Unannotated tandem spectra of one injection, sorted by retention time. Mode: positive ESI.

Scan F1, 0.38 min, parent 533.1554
         m/z         相対強度
    127.0395           10
    130.0504            8
    144.1006           30
    145.0479           18
    146.0218            6
    155.0352            6
    161.0305            5
    170.0327            8
    182.0324           14
    189.1237           10
    190.1044           22
    191.0392           91
    200.0441           99
    201.0451            7
    209.0496           34
    219.0120            9
    243.0186            9
    249.0305            9
    261.0279           22
    263.0619            6
    272.0661           39
    279.0399           32
    281.0711          100
    291.0410            6
    321.0496           10
    351.0583            5
    362.0947           23
    381.0612            5
    399.0820           22
    441.0913           16

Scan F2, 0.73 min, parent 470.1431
         m/z         相対強度
    138.0653            7
    139.0698            1
    163.0621            2
    181.0717          100
    182.0740            9
    218.0592            1
    219.0192            5
    225.0356            1
    237.0282            9
    238.0291            1
    255.0384           15
    256.0426            2
    273.0501           25
    274.0529            3
    374.0879            3
    399.0831           12
    400.0824            2
    403.1023            4
    404.1123            1
    405.1010            2
    417.0943           45
    418.0955            8
    419.0970            1
    421.1168            2
    423.1087            1
    435.1046            4

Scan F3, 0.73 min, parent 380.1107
         m/z         相対強度
    110.0727            1
    135.0648            1
    137.0823            2
    138.0663           16
    139.0687            1
    163.0613            2
    181.0716          100
    182.0754            8
    203.0534           71
    204.0585            2
    218.0556            2
    219.0195            9
    221.0638           10
    237.0289           24
    238.0305            1
    252.0737            2
    255.0397           29
    256.0395            2
    273.0504           49
    274.0532            5
    277.0435            1
    291.0559            1
    374.0872            3

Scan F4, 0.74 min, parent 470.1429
         m/z         相対強度
    110.0708            1
    137.0825            1
    138.0653            7
    163.0609            1
    181.0717          100
    182.0731           10
    209.0510            2
    218.0560            1
    219.0174            6
    237.0298           10
    247.0678            1
    255.0394           14
    273.0505           24
    274.0514            2
    374.0907            2
    399.0845           15
    400.0880            3
    403.1090            3
    405.1047            4
    417.0945           45
    418.0982            9
    421.1157            2
    423.1147            2
    435.1072            3

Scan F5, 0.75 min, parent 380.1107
         m/z         相対強度
    110.0710            3
    135.0661            1
    137.0836            2
    138.0665           13
    139.0653            1
    156.0785            2
    163.0600            3
    181.0716          100
    182.0739            8
    183.0750            1
    203.0530           72
    204.0567            3
    219.0178            7
    221.0646            9
    237.0292           20
    238.0323            2
    252.0745            3
    255.0399           30
    256.0421            2
    259.0355            2
    273.0500           51
    274.0522            5
    275.0541            1
    291.0638            2
    296.0671            1
    374.0871            3
    375.0956            1

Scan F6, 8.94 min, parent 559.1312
         m/z         相対強度
    357.0717            6
    559.1331          100

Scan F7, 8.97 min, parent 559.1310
         m/z         相対強度
    223.0621            2
    224.0640            2
    225.0430            3
    285.0084            1
    300.0620            2
    301.0600            2
    355.0729            2
    357.0742            2
    559.1310          100

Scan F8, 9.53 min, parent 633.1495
         m/z         相対強度
    223.0619            2
    224.0681            1
    225.0485            1
    226.0387            1
    227.0405            2
    281.0500            1
    285.0112            1
    287.0035            1
    297.0912            1
    299.0613            2
    300.0693            1
    301.0605            2
    355.0675            2
    356.0697            3
    357.0673            6
    358.0674            2
    359.0323            1
    361.0248            3
    372.1058            1
    373.1032            1
    633.1504          100

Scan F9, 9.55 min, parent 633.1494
         m/z         相対強度
    223.0608            5
    225.0579            3
    285.0118            5
    286.0088            3
    355.0661            5
    356.0729            4
    357.0709            3
    358.0656            3
    633.1505          100

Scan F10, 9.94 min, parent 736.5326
         m/z         相対強度
    184.0720            1
    482.3053            1
    575.5033            1
    736.5329          100

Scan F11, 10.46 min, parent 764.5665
         m/z         相対強度
    164.0091            2
    184.0741            1
    284.8184            1
    764.5643          100

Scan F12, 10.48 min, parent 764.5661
         m/z         相対強度
    184.0717            2
    284.8107            2
    764.5642          100

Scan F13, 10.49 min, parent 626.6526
         m/z         相対強度
    190.9016           18
    373.9630            4
    477.9959            7
    478.9929           13
    479.9901            5
    540.0103            8
    541.0124           21
    542.0101            6
    559.0172            7
    622.0204            5
    623.0327          100
    624.0317           72
    625.0494            8

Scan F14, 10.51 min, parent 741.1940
         m/z         相対強度
    147.0678           10
    149.0430            9
    167.0525           12
    221.0814            6
    225.0427           15
    233.2283            7
    239.0947           16
    250.2517            8
    262.2519          100
    263.2543           14
    280.2636           12
    281.0549           14
    282.0498            8
    285.0079           11
    299.0605           32
    300.0589           15
    300.2926            9
    341.0161           10
    344.9758           10
    355.0724           12
    359.0305           19
    360.0319           15
    415.0373           13
    429.0856            9
    532.5076            6
    533.5110            8
    544.5090           28
    545.5119           14
    546.5146            7
    562.5196           22
    563.5206            7
    597.4872           21
    598.4934            9
    601.5199            7
    603.5313            9
    724.5731           11

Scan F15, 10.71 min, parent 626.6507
         m/z         相対強度
    190.9011           19
    287.9459            4
    353.9542            5
    413.9806            4
    414.9834            4
    415.9736            4
    416.9761            4
    456.9856            5
    477.9871            5
    540.0139            5
    541.0122           15
    542.0117            4
    560.0177            5
    622.0261            7
    623.0308          100
    624.0357           80
    625.0319            8

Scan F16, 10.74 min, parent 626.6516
         m/z         相対強度
    190.9036           11
    456.9976            4
    476.9919            3
    478.9959            4
    541.0034           13
    542.0032            7
    559.0198            4
    560.0239            4
    622.0251            7
    623.0331          100
    624.0320           60
    625.0323            6

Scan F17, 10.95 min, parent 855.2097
         m/z         相対強度
    223.0651            4
    224.0639            3
    225.0432            4
    283.0171            2
    284.9994            3
    286.0097            2
    297.0798            2
    298.0917            2
    299.0612           12
    300.0632            3
    301.0582            7
    355.0705           12
    356.0688           11
    357.0686           14
    358.0696            3
    359.0281            6
    360.0316            2
    361.0278            4
    371.1026            5
    372.0991            4
    373.1002            3
    374.1065            3
    429.0880            2
    430.0828            4
    431.0935            4
    446.1098            2
    447.1185            2
    855.2070          100

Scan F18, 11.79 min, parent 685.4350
         m/z         相対強度
    439.3788            1
    467.4069            1
    685.4354          100

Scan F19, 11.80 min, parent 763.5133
         m/z         相対強度
    101.0713          100
    102.0738           10
    120.9660           16
    164.0069           36
    263.2394            5
    599.4990           16
    600.5020           11
    621.4866           29
    622.4849           11
    623.4785            5
    719.4626           22
    720.4604            5
    763.5079           14

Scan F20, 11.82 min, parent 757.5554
         m/z         相対強度
    101.0739            4
    164.0072           10
    439.3792            5
    461.3604            5
    467.4089            7
    489.3931           10
    599.5028            5
    621.4918            4
    689.5692          100
    690.5742           53
    691.5771           11
    692.5812            4
    719.4591            6

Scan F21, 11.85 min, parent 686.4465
         m/z         相対強度
    183.1715            7
    383.3152            8
    439.3824           23
    461.3550           19
    467.4082           31
    468.4108            9
    489.3864           21
    671.1157           10
    686.4497          100

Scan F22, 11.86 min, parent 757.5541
         m/z         相対強度
    439.3752            3
    461.3604            5
    467.4128            4
    468.4256            3
    489.3870            4
    599.5164            3
    621.4829            4
    689.5681          100
    690.5687           42
    691.5762           12

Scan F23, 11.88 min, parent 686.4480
         m/z         相対強度
    183.1754            9
    383.3083            6
    411.3512            7
    439.3769           13
    467.4049           38
    468.4098            6
    489.3923           18
    671.1229           11
    686.4484          100

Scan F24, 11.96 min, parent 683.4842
         m/z         相対強度
     90.9758            3
    615.4944          100
    616.4988           43
    617.5017           10
    618.5067            3

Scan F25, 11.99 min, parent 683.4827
         m/z         相対強度
    559.5135           10
    615.4951          100
    616.4992           40
    617.5038           10

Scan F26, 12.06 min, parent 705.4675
         m/z         相対強度
    158.9603            8
    226.9505            8
    641.5066           11
    690.1292            7
    690.4688            8
    690.7980            6
    705.4631          100

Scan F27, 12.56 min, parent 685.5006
         m/z         相対強度
     90.9764            5
    617.5120          100
    618.5089           36
    619.5209            7

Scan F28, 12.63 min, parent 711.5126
         m/z         相対強度
     90.9767            4
    226.9467            5
    643.5267          100
    644.5283           46
    645.5317           11
    647.5651            6

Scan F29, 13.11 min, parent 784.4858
         m/z         相対強度
    158.9616            2
    167.9815            6
    184.0733           35
    185.9887            3
    226.9542            6
    325.2095           11
    439.2240            8
    440.2325            3
    461.2019            2
    504.2441           12
    505.2452            3
    784.4854          100

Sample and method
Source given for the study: food metagenome
MS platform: maXis
Sample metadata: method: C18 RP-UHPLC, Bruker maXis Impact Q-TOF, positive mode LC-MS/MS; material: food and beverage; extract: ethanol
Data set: Global Foodomics dataset 3500
MassIVE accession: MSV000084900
